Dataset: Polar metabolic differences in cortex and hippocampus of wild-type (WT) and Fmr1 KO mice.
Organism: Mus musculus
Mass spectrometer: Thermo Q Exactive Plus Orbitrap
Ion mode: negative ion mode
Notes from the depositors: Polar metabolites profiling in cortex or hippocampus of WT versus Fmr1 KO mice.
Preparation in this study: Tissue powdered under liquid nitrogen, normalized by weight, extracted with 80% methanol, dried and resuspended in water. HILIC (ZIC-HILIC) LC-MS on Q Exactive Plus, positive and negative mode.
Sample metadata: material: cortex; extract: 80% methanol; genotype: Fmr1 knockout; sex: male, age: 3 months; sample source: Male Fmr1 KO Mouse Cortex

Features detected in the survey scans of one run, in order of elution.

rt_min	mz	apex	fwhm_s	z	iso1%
10.33	195.992	7.1e4	17	-	-
10.33	500.084	6.2e4	13	-	-
10.33	181.023	4.8e4	23	-	-
10.33	156.029	4.5e4	22	-	-
10.33	511.106	4.5e4	15	-	-
10.33	303.138	4.3e4	9	-	-
10.33	426.084	4.1e4	19	-	-
10.34	666.142	3.0e5	18	1	29
10.34	535.587	1.8e5	26	-	-
10.34	384.033	1.6e5	20	1	13
10.34	244.046	6.6e4	20	-	-
10.34	688.124	5.2e4	13	-	-
10.34	459.066	3.8e4	22	-	-
10.35	121.028	3.0e5	32	-	-
10.35	108.037	7.2e4	17	-	-
10.35	548.044	6.2e4	19	-	-
10.35	137.040	5.3e4	17	-	-
10.35	302.011	5.0e4	17	-	-
10.35	201.113	4.1e4	103	-	-
10.35	164.115	3.4e4	14	-	-
10.35	415.067	3.4e4	19	-	-
10.35	303.252	3.3e4	16	-	-
10.35	71.268	3.3e4	26	-	-
10.35	188.100	3.0e4	6	-	-
10.36	303.107	7.6e4	24	-	-
10.38	134.046	3.1e5	93	1	7
10.38	622.081	1.5e5	13	1	27
10.38	114.055	1.2e5	308	-	-
10.38	156.066	6.1e4	13	-	-
10.38	113.054	4.7e4	32	-	-
10.38	259.094	4.0e4	17	-	-
10.38	303.050	3.6e4	7	-	-
10.38	425.081	2.7e5	21	-	-
10.38	285.086	8.1e4	24	-	-
10.38	638.147	3.8e4	14	-	-
10.38	303.117	3.2e4	13	-	-
10.38	502.984	3.1e4	29	-	-
10.38	604.118	3.0e4	17	-	-
10.40	318.095	5.6e4	18	-	-
10.40	107.049	4.8e4	86	-	-
